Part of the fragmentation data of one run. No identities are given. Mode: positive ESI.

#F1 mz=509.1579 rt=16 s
strong (>30%): 251.0685 281.0785
medium (5-30%): 252.0727 269.0774 282.0821 299.0900

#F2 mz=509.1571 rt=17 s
strong (>30%): 251.0681 281.0781
medium (5-30%): 252.0720 269.0780 282.0819 299.0887

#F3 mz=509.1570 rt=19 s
strong (>30%): 251.0674 281.0789
medium (5-30%): 252.0708 269.0764 282.0823 299.0880
weak (<5%): 300.0922

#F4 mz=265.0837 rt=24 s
strong (>30%): 265.0862
medium (5-30%): 121.0649 134.9733 153.0608 159.0340 160.0368 161.0633 165.0867 190.1807 191.0325 195.0541 198.0580 200.0538 205.1222 210.0670 210.8771 218.0800 219.0350 234.0565 237.9940 259.2145
weak (<5%): 229.0843

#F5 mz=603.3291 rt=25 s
strong (>30%): 243.1740 327.1594 345.2400 349.1437
medium (5-30%): 81.0301 125.0567 147.1163 229.0854 239.0689 259.0931 261.1839 271.0957 281.0802 346.2423 350.1418 386.1059
weak (<5%): 248.0563 255.0673 285.1134 387.1143

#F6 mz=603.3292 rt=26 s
strong (>30%): 81.0311 243.1727 327.1604 345.2406 349.1417
medium (5-30%): 107.0829 125.0577 133.1018 143.0664 183.1009 213.0549 229.0873 239.0696 244.1749 259.1017 263.0694 271.0931 280.1319 281.0782 328.1672 346.2472 349.0908 350.1442 386.1196 491.1387
weak (<5%): 126.0582 347.2424 374.0054

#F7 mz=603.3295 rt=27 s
strong (>30%): 243.1712 327.1574 345.2401 349.1411
medium (5-30%): 81.0317 125.0560 183.1004 260.1002 281.0769 328.1595 346.2425 350.1447 386.1060
weak (<5%): 244.1768 259.0981 271.0997 285.1111 491.1491

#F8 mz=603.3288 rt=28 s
strong (>30%): 125.0574 327.1607 345.2416 349.1412
medium (5-30%): 81.0305 213.0544 243.1729 244.1760 260.0988 281.0766 297.1158 328.1642 346.2451 350.1426 476.1396

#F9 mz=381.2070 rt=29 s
strong (>30%): 313.1400
medium (5-30%): 97.0453 133.0625 175.0415 187.0705 191.0325 201.0947 213.0511 214.0618 227.0703 229.0872 243.0593 248.0574 256.0683 257.0848 266.0693 267.0272 271.0958 275.0745 277.1277 281.2879 300.0252 309.0547 314.1404 339.1613 371.1036
weak (<5%): 134.0199 370.1261

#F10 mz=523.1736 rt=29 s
strong (>30%): 259.0937 265.0809 267.0982 281.0782
medium (5-30%): 95.0866 131.0500 150.1342 189.0532 229.0508 229.0798 230.0500 231.1029 245.1165 257.0592 261.1096 261.1755 266.0847 273.0495 282.0860 297.0528 299.0952 315.1049 369.1055 371.1050 388.1131 411.1320 520.1442 521.1685

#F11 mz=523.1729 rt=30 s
strong (>30%): 245.1193 265.0849 267.1019 281.0762
medium (5-30%): 189.0538 199.0754 213.0550 229.0892 244.1000 248.0527 259.0979 260.0952 266.0882 268.1039 280.1285 282.0838 297.0529 299.0877 347.0248 371.1070 380.1054 399.1028 411.1313 416.1169 420.1436 421.1329 520.1403 521.1282

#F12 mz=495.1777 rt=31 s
strong (>30%): 251.0696 265.0835 267.0999
medium (5-30%): 266.0892 268.1066 269.0807

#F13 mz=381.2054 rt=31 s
strong (>30%): 313.1430
medium (5-30%): 153.0530 211.0740 213.0507 215.0333 229.0864 243.1031 245.0812 257.0785 258.0875 271.0922 275.0726 311.1089 314.1432 362.0948 371.1025 372.0972 381.2094
weak (<5%): 152.9482 265.0205 266.0680 271.0350 350.9313

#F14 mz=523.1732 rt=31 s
strong (>30%): 265.0850 281.0783
medium (5-30%): 189.0539 229.0466 245.1207 259.0606 259.0971 260.0978 262.1029 265.0305 266.0864 267.0718 267.1005 282.0765 294.0848 297.2022 299.0896 301.0789 371.0969 387.1012 408.1161 411.1072 521.1379
weak (<5%): 242.1822 268.1013 303.0478 400.0948 411.1311

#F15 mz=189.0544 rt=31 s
strong (>30%): 97.9655 131.0457 143.0654 144.9543 174.0580 175.0635 176.9846 189.0566
medium (5-30%): 118.0870 128.9490 132.0504 143.9981 144.0404 148.9503 162.0072 162.0272 165.0460 167.0199

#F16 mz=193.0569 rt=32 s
strong (>30%): 114.0490 123.9583 129.0596 134.0185 135.0397 143.0227 151.0118 151.0485 152.0306 161.0343 170.0400 179.0448 181.0137 193.0537
medium (5-30%): 100.9310 109.0618 122.0367 139.9999 146.9353 149.1295 151.0717 153.0751 160.0498 163.9401 171.0385 175.1061 187.0347

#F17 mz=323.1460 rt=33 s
strong (>30%): 239.0704 255.0625 271.0958 281.0764
medium (5-30%): 129.0720 153.0696 155.0839 183.0801 197.0609 201.0524 211.0797 213.0543 215.0713 217.0569 227.0696 229.0479 241.0484 243.0650 253.0865 259.0960 265.0786 281.1213 282.0829 285.1129 290.0788 297.1108 299.0903 323.1498

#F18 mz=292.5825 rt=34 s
strong (>30%): 251.0683
medium (5-30%): 252.0735 269.0791

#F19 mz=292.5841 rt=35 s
strong (>30%): 251.0688
medium (5-30%): 252.0728 269.0778

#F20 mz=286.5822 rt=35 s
strong (>30%): 229.0860 266.0716 275.0755
medium (5-30%): 120.0244 131.0033 159.1145 161.0352 163.1476 170.0382 173.0974 174.0102 175.0382 181.1296 185.0583 201.0980 213.0562 227.0714 230.0876 243.0992 248.0585 250.0700 257.0692 258.0907 263.0951 264.1255 265.0428 267.0375 274.0584

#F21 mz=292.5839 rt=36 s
strong (>30%): 251.0679
medium (5-30%): 252.0732 269.0785

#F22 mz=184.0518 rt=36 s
strong (>30%): 97.9692 141.9589 159.9687
medium (5-30%): 89.9378 90.9473 113.9647 152.0320 161.0365 170.0432 173.0491 182.0496
weak (<5%): 118.9496 131.9797 159.9353 165.0582 178.0552

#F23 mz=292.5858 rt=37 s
strong (>30%): 251.0681
medium (5-30%): 252.0716 269.0810
weak (<5%): 281.0763

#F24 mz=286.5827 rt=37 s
strong (>30%): 229.0844 266.0715 275.0775
medium (5-30%): 97.1004 155.0486 159.0413 165.0757 173.0956 175.0378 184.0527 187.0397 187.0767 195.0397 213.0524 214.0630 239.9922 257.0630 261.9633 265.0669 266.2264 274.0755 274.0970 285.0476
weak (<5%): 156.0920 157.0636 168.0525 230.0890 256.0500

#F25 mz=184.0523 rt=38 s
strong (>30%): 97.9693 131.9749 141.9576 159.9683 170.0405
medium (5-30%): 89.9426 90.9491 98.9349 105.0336 111.9522 113.9619 115.9358 123.0470 123.0804 127.0372 127.0978 142.9568 143.9579 148.9828 152.0278 159.0358 160.0187 161.0366 162.0081 177.9632 178.0591 182.0515 184.0511

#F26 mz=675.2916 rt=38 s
strong (>30%): 349.1408 350.1435
medium (5-30%): 95.0866 243.1733 327.1570 345.2459 346.2467 351.1572
weak (<5%): 331.0380 402.1314 449.7447 492.1415

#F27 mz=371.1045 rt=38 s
strong (>30%): 303.0067 347.0180
medium (5-30%): 77.0356 129.9697 140.9849 146.1157 174.9485 199.0270 201.0567 213.0511 229.0851 256.0446 259.0399 273.0795 275.0739 280.9717 282.0767 284.9812 285.0191 285.1120 293.0616 303.0359 305.0099 315.0567 315.1018 327.1640 329.0128 332.0574

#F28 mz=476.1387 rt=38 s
strong (>30%): 229.0859 251.0678
medium (5-30%): 230.0885 245.1175 252.0713 269.0780

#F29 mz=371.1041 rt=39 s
strong (>30%): 229.0853 327.1562 347.0199 371.1069
medium (5-30%): 135.1102 146.1193 165.0694 168.9588 175.0332 213.0601 222.9346 244.9931 251.0705 255.0679 259.0964 266.0729 268.9697 273.1032 302.9919 313.1505 328.1736 329.0133 346.0559 346.9524 347.0815 348.0215 365.0303 369.1148

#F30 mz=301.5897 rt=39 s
strong (>30%): 176.0406 229.0865 259.0924 290.0823
medium (5-30%): 75.0939 93.0694 141.0937 149.0617 151.1458 163.0773 175.0382 177.0483 213.0489 241.0730 247.0490 253.1095 261.1798 264.0659 267.0294 272.0689 280.0968 283.9784 284.0972 286.0657 287.0775 289.0617 289.0837 297.0944

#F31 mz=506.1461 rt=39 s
strong (>30%): 251.0684 259.0959 281.0786
medium (5-30%): 229.0853 260.1001 269.0784 282.0822 299.0879

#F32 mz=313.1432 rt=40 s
strong (>30%): 257.0801 313.1465
medium (5-30%): 84.9585 120.0671 145.0515 151.1100 176.0426 182.0663 184.0861 195.9590 214.0559 215.0310 228.0750 229.0506 229.0838 243.0662 245.0756 251.0712 257.0436 267.7057 271.0536 280.0579 288.0821 289.0605 289.1025 295.1845 301.0148 311.0717

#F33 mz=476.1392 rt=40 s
strong (>30%): 229.0854 251.0683
medium (5-30%): 175.0384 230.0887 252.0719 269.0787
weak (<5%): 245.1178 371.1011

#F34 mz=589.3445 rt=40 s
strong (>30%): 243.1727 327.1598 328.1627 345.2423 349.1413
medium (5-30%): 125.0592 183.1010 230.0880 239.0697 240.0689 243.0974 244.1023 244.1755 260.0998 265.0844 266.0840 271.0972 272.0980 285.1025 329.1670 331.0424 349.0163 349.0575 363.1221 371.1118 386.2704 426.1566 476.1370

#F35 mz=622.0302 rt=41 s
strong (>30%): 622.0327
medium (5-30%): 135.0045 243.1648 247.9339 248.9771 262.0732 263.0606 274.9349 281.0740 288.9219 296.0802 297.2367 313.1224 327.1544 364.2690 365.1122 379.1034 380.1081 386.1064 392.1164 393.0844 393.2969 401.1060 402.1155 477.9999 491.1427 506.1645 508.9305

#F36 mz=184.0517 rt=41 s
strong (>30%): 97.9668 141.9588 159.9688
medium (5-30%): 113.9636 115.9421 130.9643 131.9703 133.0384 134.0186 137.0609 152.0283 168.0492 169.0224 170.0384 173.0522
weak (<5%): 88.9714 89.9397 90.9492 124.9622 142.9615 149.9810 165.0683 177.9657 177.9979 178.9810 182.0647

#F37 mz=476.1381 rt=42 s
strong (>30%): 229.0859 251.0685
medium (5-30%): 230.0900 252.0725 269.0786
weak (<5%): 245.1176

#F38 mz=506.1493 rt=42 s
strong (>30%): 251.0687 259.0961 281.0789
medium (5-30%): 229.0489 229.0859 260.0980 282.0821 299.0884
weak (<5%): 227.0697 230.0882

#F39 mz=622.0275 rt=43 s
strong (>30%): 622.0302
medium (5-30%): 203.1836 244.2284 254.9334 259.0999 267.0320 272.0710 273.0736 289.9431 313.1433 386.1183 393.3011 401.1115 405.1176 412.9961 414.9608 415.9645 435.9773 506.1594 540.0120
weak (<5%): 143.0149 207.9221 214.0240 225.0557 243.1674 297.0829 322.9386 371.1086

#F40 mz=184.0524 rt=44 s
strong (>30%): 97.9686 113.9634 141.9575 159.9681
medium (5-30%): 119.9762 123.0792 125.0058 128.0634 131.9697 143.0265 143.9606 145.9531 152.0311 156.1356 160.9676 161.0370 161.9678 162.0069 170.0393 173.0460 177.9790 179.0397 182.0482 184.0504
weak (<5%): 98.9669 115.9851 142.9643 160.0592

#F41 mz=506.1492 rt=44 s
strong (>30%): 229.0861 251.0682 259.0960 281.0784
medium (5-30%): 227.0699 229.0512 260.1006 269.0775 299.0898
weak (<5%): 282.0804

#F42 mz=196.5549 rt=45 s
strong (>30%): 143.0241 161.0361 170.0404 179.0462 182.0509 193.0569
medium (5-30%): 97.0617 106.0187 128.9475 134.0203 138.0012 140.0305 141.0355 145.0199 152.0337 152.0641 154.0270 155.0502 161.1428 162.0379 170.1807 173.0054 173.0446 179.0748 181.0503 191.0572 192.0449 195.0497

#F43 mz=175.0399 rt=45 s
strong (>30%): 175.0370
medium (5-30%): 84.9584 90.9483 91.0525 105.0685 122.0206 128.0610 129.0731 130.9979 133.0660 133.1013 142.0358 144.9829 166.9882 170.0406
weak (<5%): 147.0396 147.0801

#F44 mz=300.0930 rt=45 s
strong (>30%): 175.0399 176.0423 231.0988 266.0734
medium (5-30%): 83.0214 135.0755 147.0399 151.0508 163.1373 171.0412 177.0536 181.1201 184.0480 188.9506 195.0971 201.0806 229.0945 230.1173 234.0753 241.1099 241.1464 253.0445 257.2479 272.0460 275.0560 283.0955 288.0496 298.0987

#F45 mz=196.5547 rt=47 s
strong (>30%): 152.0303 161.0360 170.0417 179.0475 182.0509
medium (5-30%): 119.1386 133.0399 134.0169 137.0615 141.0683 142.0463 143.0228 147.0219 150.0509 151.0267 151.1116 153.0281 154.9809 155.0918 156.9962 168.0566 171.0559 172.9962 175.1962 184.0542 192.0571 193.0530 194.1411

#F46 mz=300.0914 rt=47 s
strong (>30%): 175.0388
medium (5-30%): 75.0632 105.0682 107.0499 107.0875 147.0434 176.0423 181.1215 187.0352 188.0444 201.1668 209.0485 229.0878 230.0880 231.1082 239.0063 241.0837 242.0946 243.1814 247.0922 254.0665 258.0527 266.0682 267.0674 269.9910 276.8846 281.0836 282.0910

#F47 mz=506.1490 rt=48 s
strong (>30%): 251.0693 259.0969 281.0788
medium (5-30%): 229.0490 229.0846 230.0885 260.0990 269.0766 282.0824 299.0891

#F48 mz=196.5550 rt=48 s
strong (>30%): 152.0301 161.0344 170.0406 193.0585
medium (5-30%): 124.0349 130.9540 134.0190 138.0329 150.0133 158.0061 161.0589 161.1370 163.1613 167.0367 168.0118 168.0573 173.9158 173.9791 174.0412 174.1095 178.1377 179.0459 181.0645 181.0833 182.0510 184.0525 185.0534 195.0541

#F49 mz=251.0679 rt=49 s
strong (>30%): 251.0681
weak (<5%): 153.0509 159.0377 166.0019 180.0699 184.0512 191.0702 193.1171 195.0654 196.0077 202.9459 204.9511 208.9670 223.0861 227.9859 229.0907 239.2869 247.0453

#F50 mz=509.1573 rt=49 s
strong (>30%): 251.0686 281.0785
medium (5-30%): 252.0732 269.0795 282.0832 299.0886

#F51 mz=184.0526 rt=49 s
strong (>30%): 97.9681 141.9586 152.0312 159.9688 170.0422
medium (5-30%): 88.9315 89.9387 90.9490 91.9388 106.9410 113.9673 123.0443 129.0711 130.9635 131.0491 133.1678 134.0208 148.9769 154.0195 160.9705 161.0192 161.0450 162.0370 164.0576 165.0558 173.0452 179.0456 182.0490

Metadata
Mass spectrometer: maXis 4G
Sample: run type: blank; method: maXis 4G LC-MS
Study: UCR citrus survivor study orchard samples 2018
